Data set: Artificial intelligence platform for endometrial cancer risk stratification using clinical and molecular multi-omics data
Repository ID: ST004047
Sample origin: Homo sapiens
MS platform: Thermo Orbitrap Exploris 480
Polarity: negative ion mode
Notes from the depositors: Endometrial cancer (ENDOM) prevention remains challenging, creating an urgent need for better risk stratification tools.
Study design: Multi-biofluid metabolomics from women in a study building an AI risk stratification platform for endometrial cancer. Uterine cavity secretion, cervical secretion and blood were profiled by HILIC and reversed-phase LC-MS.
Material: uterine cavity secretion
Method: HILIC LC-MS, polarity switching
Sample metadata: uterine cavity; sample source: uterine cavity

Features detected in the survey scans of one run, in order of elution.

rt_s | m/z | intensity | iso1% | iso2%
89 | 313.239 | 7.6e5 | - | -
89 | 135.045 | 7.2e5 | - | -
89 | 265.033 | 7.1e5 | - | -
89 | 445.297 | 6.9e5 | - | -
89 | 74.025 | 6.3e5 | - | -
89 | 307.228 | 5.5e5 | - | -
89 | 765.508 | 4.7e5 | - | -
89 | 487.342 | 4.7e5 | - | -
89 | 295.227 | 4.5e5 | - | -
89 | 157.123 | 4.3e5 | - | -
89 | 169.087 | 4.0e5 | - | -
89 | 227.129 | 4.0e5 | - | -
89 | 389.270 | 3.8e5 | - | -
89 | 123.975 | 3.3e5 | - | -
89 | 102.064 | 3.1e5 | - | -
89 | 509.385 | 3.1e5 | - | -
89 | 595.494 | 3.2e6 | 38 | 11
89 | 132.049 | 1.6e6 | - | -
89 | 890.592 | 9.8e5 | 54 | -
89 | 297.244 | 9.8e5 | - | -
89 | 776.560 | 9.1e5 | 53 | -
89 | 778.576 | 8.8e5 | 60 | -
89 | 507.273 | 6.4e5 | - | -
89 | 328.185 | 6.4e5 | - | -
89 | 435.348 | 5.6e5 | - | -
89 | 162.020 | 5.1e5 | - | -
89 | 494.393 | 5.0e5 | - | -
89 | 417.301 | 4.7e5 | - | -
89 | 281.240 | 2.9e5 | - | -
90 | 491.375 | 1.3e6 | - | -
90 | 239.017 | 8.1e5 | - | -
90 | 287.223 | 8.0e5 | - | -
90 | 269.249 | 6.9e5 | - | -
90 | 296.236 | 6.6e5 | - | -
90 | 439.343 | 6.6e5 | - | -
90 | 850.597 | 5.9e5 | - | -
90 | 100.012 | 5.3e5 | - | -
90 | 96.009 | 5.3e5 | - | -
90 | 166.051 | 3.9e5 | - | -
90 | 361.237 | 3.9e5 | - | -
90 | 937.600 | 3.9e5 | - | -
90 | 107.050 | 3.8e5 | - | -
90 | 266.151 | 3.7e5 | - | -
90 | 326.198 | 3.7e5 | - | -
90 | 579.499 | 3.7e5 | - | -
90 | 305.249 | 3.6e5 | - | -
90 | 807.518 | 3.6e5 | - | -
90 | 523.437 | 3.5e5 | - | -
90 | 217.098 | 3.1e5 | - | -
91 | 892.608 | 2.0e6 | 58 | -
91 | 132.082 | 1.7e6 | - | -
91 | 751.549 | 1.7e6 | - | -
91 | 852.613 | 1.6e6 | - | -
91 | 179.035 | 1.3e6 | - | -
91 | 86.025 | 1.1e6 | - | -
91 | 119.050 | 8.6e5 | - | -
91 | 337.237 | 8.2e5 | - | -
91 | 518.393 | 7.4e5 | - | -
91 | 304.236 | 5.8e5 | - | -
91 | 309.184 | 5.6e5 | - | -
91 | 311.223 | 5.6e5 | - | -
91 | 91.055 | 5.3e5 | - | -
91 | 187.098 | 5.2e5 | - | -
91 | 254.623 | 4.7e5 | - | -
91 | 220.147 | 4.5e5 | - | -
91 | 154.948 | 4.4e5 | - | -
91 | 149.003 | 4.3e5 | - | -
91 | 127.004 | 4.0e5 | - | -
91 | 124.980 | 3.9e5 | - | -
91 | 286.223 | 3.9e5 | - | -
91 | 230.067 | 3.8e5 | - | -
91 | 302.143 | 3.8e5 | - | -
91 | 244.083 | 3.6e5 | - | -
91 | 138.020 | 3.4e5 | - | -
91 | 138.056 | 3.4e5 | - | -
91 | 492.310 | 3.4e5 | - | -
91 | 550.456 | 3.4e5 | - | -
91 | 206.155 | 3.0e5 | - | -
91 | 189.031 | 2.9e5 | - | -
91 | 329.234 | 1.2e6 | - | -
91 | 170.036 | 9.3e5 | - | -
91 | 145.087 | 9.3e5 | - | -
91 | 351.218 | 9.3e5 | - | -
91 | 520.409 | 6.5e5 | - | -
91 | 312.172 | 6.3e5 | - | -
91 | 533.385 | 5.5e5 | - | -
91 | 232.925 | 4.7e5 | - | -
91 | 948.593 | 3.5e5 | - | -
91 | 124.040 | 3.3e5 | - | -
91 | 173.118 | 3.0e5 | - | -
92 | 71.014 | 2.0e6 | - | -
92 | 203.083 | 7.4e5 | - | -
92 | 540.435 | 6.2e5 | - | -
92 | 284.114 | 5.5e5 | - | -
92 | 327.218 | 4.6e5 | - | -
93 | 794.570 | 3.6e6 | - | -
93 | 180.034 | 2.5e6 | - | -
93 | 517.390 | 1.9e6 | - | -
93 | 293.176 | 1.8e6 | - | -
93 | 102.020 | 1.4e6 | - | -
93 | 221.155 | 1.1e6 | - | -
93 | 894.625 | 7.5e5 | - | -
93 | 315.197 | 6.4e5 | - | -
93 | 277.217 | 5.8e5 | - | -
93 | 190.051 | 5.3e5 | - | -
93 | 808.586 | 5.0e5 | - | -
93 | 116.035 | 4.9e5 | - | -
93 | 522.425 | 4.9e5 | - | -
93 | 83.050 | 4.9e5 | - | -
93 | 123.020 | 4.4e5 | - | -
93 | 499.379 | 4.2e5 | - | -
93 | 127.040 | 4.0e5 | - | -
93 | 296.737 | 3.9e5 | - | -
93 | 888.574 | 3.6e5 | - | -
93 | 349.180 | 3.5e5 | - | -
93 | 313.119 | 3.5e5 | - | -
93 | 309.255 | 3.5e5 | - | -
93 | 162.056 | 3.2e5 | - | -
93 | 446.300 | 3.0e5 | - | -
93 | 124.007 | 3.0e6 | - | -
93 | 115.921 | 2.3e6 | - | -
93 | 173.036 | 2.0e6 | - | -
93 | 201.113 | 1.9e6 | - | -
93 | 912.596 | 1.8e6 | 55 | 28
93 | 147.045 | 1.7e6 | - | -
93 | 591.463 | 1.7e6 | 39 | -
93 | 176.072 | 1.1e6 | - | -
93 | 131.035 | 7.4e5 | - | -
93 | 326.187 | 6.7e5 | - | -
93 | 333.207 | 6.4e5 | - | -
93 | 399.269 | 6.3e5 | - | -
93 | 547.437 | 5.8e5 | - | -
93 | 310.174 | 5.5e5 | - | -
93 | 571.437 | 5.2e5 | - | -
93 | 928.606 | 5.0e5 | - | -
93 | 736.529 | 4.3e5 | - | -
93 | 199.134 | 3.9e5 | - | -
93 | 221.024 | 2.9e5 | - | -
93 | 175.051 | 2.7e5 | - | -
94 | 327.181 | 3.2e6 | - | -
94 | 124.972 | 1.7e6 | - | -
94 | 910.581 | 1.7e6 | 46 | -
94 | 280.622 | 1.4e6 | 44 | -
94 | 297.153 | 9.8e5 | - | -
94 | 213.113 | 7.8e5 | - | -
94 | 296.062 | 7.4e5 | - | -
94 | 172.052 | 6.7e5 | - | -
94 | 492.378 | 5.4e5 | - | -
94 | 269.139 | 4.2e5 | - | -
94 | 851.599 | 3.8e5 | - | -
94 | 254.140 | 3.3e5 | - | -
94 | 80.280 | 3.2e5 | - | -
94 | 161.036 | 2.9e5 | - | -
94 | 82.947 | 2.4e5 | - | -
95 | 792.554 | 2.9e6 | 48 | -
95 | 539.432 | 1.8e6 | - | -
95 | 795.574 | 1.7e6 | - | -
95 | 123.979 | 9.6e5 | - | -
95 | 535.402 | 8.4e5 | - | -
95 | 515.374 | 5.1e5 | - | -
95 | 435.312 | 4.5e5 | - | -
95 | 552.274 | 4.2e5 | - | -
95 | 567.463 | 3.8e5 | - | -
95 | 806.570 | 3.4e5 | - | -
95 | 745.482 | 2.9e5 | - | -
95 | 908.565 | 1.7e6 | 49 | -
95 | 166.059 | 1.1e6 | - | -
95 | 159.103 | 8.1e5 | - | -
95 | 557.288 | 4.4e5 | - | -
95 | 930.622 | 4.3e5 | - | -
95 | 173.082 | 4.3e5 | - | -
95 | 139.051 | 4.1e5 | - | -
95 | 421.227 | 4.0e5 | - | -
96 | 236.105 | 1.2e6 | - | -
96 | 463.325 | 7.0e5 | - | -
96 | 126.020 | 5.4e5 | - | -
96 | 559.304 | 2.8e5 | - | -
96 | 119.971 | 2.7e5 | - | -
97 | 85.030 | 3.6e6 | - | -
97 | 594.482 | 1.8e6 | - | -
97 | 128.035 | 1.1e6 | - | -
97 | 157.087 | 1.0e6 | - | -
97 | 173.009 | 9.4e5 | - | -
97 | 96.977 | 5.5e5 | - | -
97 | 804.555 | 4.4e5 | - | -
97 | 433.332 | 4.2e5 | - | -
97 | 353.233 | 4.0e5 | - | -
97 | 169.098 | 3.9e5 | - | -
97 | 131.071 | 3.4e6 | - | -
97 | 188.072 | 1.3e6 | - | -
97 | 225.015 | 1.2e6 | - | -
97 | 144.030 | 9.1e5 | - | -
97 | 752.558 | 7.9e5 | - | -
97 | 720.499 | 6.0e5 | - | -
97 | 245.060 | 5.7e5 | - | -
97 | 143.035 | 5.0e5 | - | -
97 | 177.034 | 4.8e5 | - | -
97 | 926.592 | 4.4e5 | - | -
97 | 222.016 | 4.0e5 | - | -
97 | 111.009 | 3.9e5 | - | -
97 | 231.114 | 3.5e5 | - | -
97 | 392.289 | 3.2e5 | - | -
97 | 93.973 | 3.1e5 | - | -
97 | 243.173 | 2.5e5 | - | -
98 | 365.269 | 9.2e5 | - | -
98 | 243.056 | 4.6e5 | - | -
98 | 192.034 | 4.5e5 | - | -
98 | 245.140 | 3.8e5 | - | -
98 | 94.030 | 2.7e5 | - | -
99 | 227.067 | 1.7e6 | - | -
99 | 84.009 | 1.0e6 | - | -
99 | 536.404 | 3.6e5 | - | -
99 | 181.160 | 2.9e5 | - | -
99 | 946.577 | 2.8e5 | - | -
99 | 791.543 | 2.2e6 | - | -
99 | 826.599 | 9.6e5 | 70 | -
99 | 854.588 | 5.7e5 | 60 | -
99 | 796.582 | 5.4e5 | - | -
99 | 781.558 | 3.3e5 | - | -
99 | 96.065 | 2.7e5 | - | -
99 | 280.132 | 2.5e5 | - | -
100 | 788.523 | 1.5e6 | 54 | -
100 | 87.012 | 6.1e5 | - | -
100 | 87.005 | 6.0e5 | - | -
101 | 87.011 | 1.7e6 | - | -
101 | 284.223 | 4.9e5 | - | -
101 | 494.393 | 3.6e5 | - | -
101 | 529.277 | 3.3e5 | - | -
101 | 167.021 | 3.2e5 | - | -
101 | 88.012 | 3.3e6 | - | -
101 | 884.569 | 1.5e6 | - | -
101 | 894.580 | 8.2e5 | 52 | -
101 | 469.365 | 7.6e5 | - | -
101 | 464.278 | 7.5e5 | - | -
101 | 721.480 | 5.0e5 | - | -
101 | 753.563 | 4.0e5 | - | -
101 | 105.019 | 3.7e5 | - | -
101 | 152.035 | 3.1e5 | - | -
102 | 896.600 | 7.8e5 | 63 | -
102 | 389.091 | 6.5e5 | - | -
102 | 167.010 | 4.7e5 | - | -
102 | 389.270 | 3.2e5 | - | -
103 | 892.567 | 1.0e6 | 67 | -
103 | 299.077 | 5.0e5 | - | -
103 | 278.052 | 4.7e5 | - | -
103 | 138.020 | 3.2e5 | - | -
103 | 695.465 | 2.8e5 | - | -
103 | 149.046 | 2.4e5 | - | -
103 | 193.029 | 1.2e6 | - | -
103 | 843.546 | 9.1e5 | 57 | -
103 | 93.398 | 6.1e5 | - | -
103 | 158.939 | 4.8e5 | - | -
104 | 555.272 | 1.3e6 | - | -
104 | 902.592 | 1.3e6 | 63 | -
104 | 161.009 | 9.5e5 | - | -
104 | 780.554 | 6.7e5 | - | -
104 | 898.614 | 3.9e5 | - | -
104 | 871.627 | 3.7e5 | - | -
104 | 85.172 | 3.6e5 | - | -
104 | 817.534 | 3.2e5 | - | -
104 | 330.237 | 3.0e5 | - | -
104 | 631.241 | 2.9e5 | - | -
104 | 168.014 | 2.8e5 | - | -
104 | 283.021 | 2.7e5 | - | -
104 | 251.006 | 2.6e5 | - | -
104 | 298.024 | 2.4e5 | - | -
105 | 868.569 | 3.6e6 | 58 | -
105 | 256.192 | 6.9e5 | - | -
105 | 786.508 | 4.8e5 | - | -
105 | 380.714 | 2.8e5 | - | -
105 | 898.490 | 2.7e5 | - | -
105 | 446.336 | 1.7e6 | - | -
105 | 765.529 | 1.4e6 | - | -
105 | 126.929 | 3.6e5 | - | -
105 | 93.510 | 3.1e5 | - | -
105 | 797.589 | 2.8e5 | - | -
105 | 127.003 | 2.8e5 | - | -
105 | 132.075 | 2.8e5 | - | -
106 | 89.013 | 8.1e5 | - | -
106 | 922.578 | 5.5e5 | 55 | -
106 | 556.277 | 5.0e5 | - | -
106 | 244.932 | 3.8e5 | - | -
107 | 816.531 | 6.3e5 | - | -
107 | 231.027 | 4.6e5 | - | -
107 | 818.531 | 2.7e5 | - | -
107 | 240.018 | 2.1e6 | - | -
107 | 528.273 | 8.9e5 | - | -
107 | 160.025 | 5.7e5 | - | -
107 | 468.378 | 5.7e5 | - | -
107 | 826.556 | 4.5e5 | 69 | -
107 | 151.026 | 2.7e5 | - | -
108 | 764.523 | 2.9e6 | - | -
108 | 838.560 | 1.1e6 | 54 | -
108 | 280.067 | 8.9e5 | - | -
108 | 531.273 | 5.8e5 | - | -
108 | 265.057 | 5.2e5 | - | -
108 | 1023.737 | 3.9e5 | 80 | -
109 | 87.012 | 7.5e5 | - | -
109 | 210.044 | 6.5e5 | - | -
109 | 165.005 | 4.6e5 | - | -
109 | 99.020 | 2.8e5 | - | -
109 | 212.056 | 2.7e5 | - | -
109 | 158.975 | 2.6e5 | - | -
111 | 203.033 | 6.6e5 | - | -
111 | 157.123 | 2.4e5 | - | -
111 | 183.016 | 4.1e5 | - | -
111 | 154.026 | 3.5e5 | - | -
112 | 762.507 | 3.0e6 | 50 | -
112 | 135.031 | 7.1e5 | - | -
112 | 141.924 | 4.3e5 | - | -
112 | 772.580 | 3.8e5 | - | -
112 | 475.379 | 3.7e5 | - | -
112 | 165.019 | 3.5e5 | - | -
112 | 895.589 | 2.9e5 | - | -
112 | 313.239 | 2.7e5 | - | -
112 | 818.544 | 2.6e5 | - | -
112 | 122.970 | 2.6e5 | - | -
113 | 281.152 | 1.1e6 | - | -
113 | 443.317 | 7.3e5 | - | -
113 | 208.029 | 7.2e5 | - | -
113 | 93.035 | 5.0e5 | - | -
113 | 904.604 | 4.7e5 | 56 | -
113 | 533.288 | 3.7e5 | - | -
113 | 906.620 | 2.9e5 | - | -
113 | 871.585 | 1.1e6 | - | -
114 | 290.034 | 8.9e5 | - | -
114 | 487.342 | 3.0e5 | - | -
114 | 417.301 | 2.6e5 | - | -
115 | 846.618 | 5.5e5 | - | -
115 | 578.487 | 2.5e5 | - | -
115 | 87.045 | 1.4e6 | - | -
115 | 433.333 | 2.8e5 | - | -
115 | 155.021 | 2.8e5 | - | -
115 | 191.010 | 2.5e5 | - | -
116 | 206.013 | 1.2e6 | - | -
116 | 85.004 | 1.2e6 | - | -
116 | 267.073 | 3.2e5 | - | -
116 | 736.492 | 3.2e5 | - | -
116 | 511.400 | 3.1e5 | - | -
116 | 924.594 | 3.1e5 | - | -
117 | 770.569 | 2.2e6 | 45 | -
117 | 169.012 | 7.0e5 | - | -
117 | 220.040 | 7.0e5 | - | -
117 | 873.603 | 6.8e5 | 46 | -
117 | 177.034 | 2.6e5 | - | -
117 | 738.508 | 2.2e6 | 49 | -
117 | 870.581 | 2.0e6 | - | -
117 | 231.124 | 1.3e6 | - | -
117 | 197.007 | 9.8e5 | - | -
117 | 363.253 | 2.9e5 | - | -
117 | 271.207 | 2.9e5 | - | -
117 | 125.097 | 2.8e5 | - | -
117 | 453.359 | 2.5e5 | - | -
118 | 87.045 | 2.5e6 | - | -
118 | 128.072 | 9.4e5 | - | -
118 | 565.447 | 3.1e5 | - | -
118 | 220.029 | 3.0e5 | - | -
118 | 169.087 | 2.5e5 | - | -
119 | 315.197 | 5.7e5 | - | -
119 | 507.353 | 3.9e5 | - | -
119 | 93.622 | 2.4e5 | - | -
119 | 872.598 | 1.2e6 | - | -
119 | 828.573 | 3.4e5 | - | -
120 | 333.207 | 5.9e5 | - | -
121 | 125.929 | 2.4e6 | - | -
121 | 331.249 | 3.4e5 | - | -
121 | 812.544 | 3.0e5 | - | -
121 | 81.953 | 2.4e5 | - | -
121 | 391.285 | 1.4e6 | 30 | -
121 | 352.174 | 1.1e6 | - | -
121 | 324.179 | 1.1e6 | - | -
121 | 1025.753 | 4.4e5 | 48 | -
121 | 188.020 | 3.8e5 | - | -
121 | 366.273 | 3.2e5 | - | -
121 | 595.434 | 3.2e5 | - | -
121 | 155.002 | 2.5e5 | - | -
121 | 170.046 | 2.5e5 | - | -
122 | 264.158 | 3.5e6 | 16 | -
122 | 509.288 | 1.5e6 | 23 | -
122 | 211.000 | 7.2e5 | - | -
122 | 605.406 | 4.5e5 | - | -
122 | 181.160 | 3.6e5 | - | -
122 | 1027.766 | 2.9e5 | - | -
122 | 225.150 | 2.5e6 | 21 | -
122 | 999.737 | 6.8e5 | 72 | -
122 | 830.590 | 3.8e5 | 60 | -
123 | 85.029 | 3.0e6 | - | -
123 | 365.270 | 1.2e6 | - | -
123 | 280.132 | 4.0e5 | - | -
123 | 140.035 | 3.9e5 | - | -
123 | 810.529 | 2.7e5 | - | -
123 | 848.590 | 2.5e5 | - | -
124 | 167.046 | 6.0e5 | - | -
124 | 192.067 | 4.0e5 | - | -
124 | 592.394 | 2.8e5 | - | -
124 | 139.026 | 2.8e5 | - | -
124 | 99.009 | 2.2e6 | - | -
124 | 96.020 | 9.0e5 | - | -
124 | 143.071 | 5.3e5 | - | -
124 | 1001.750 | 3.7e5 | - | -
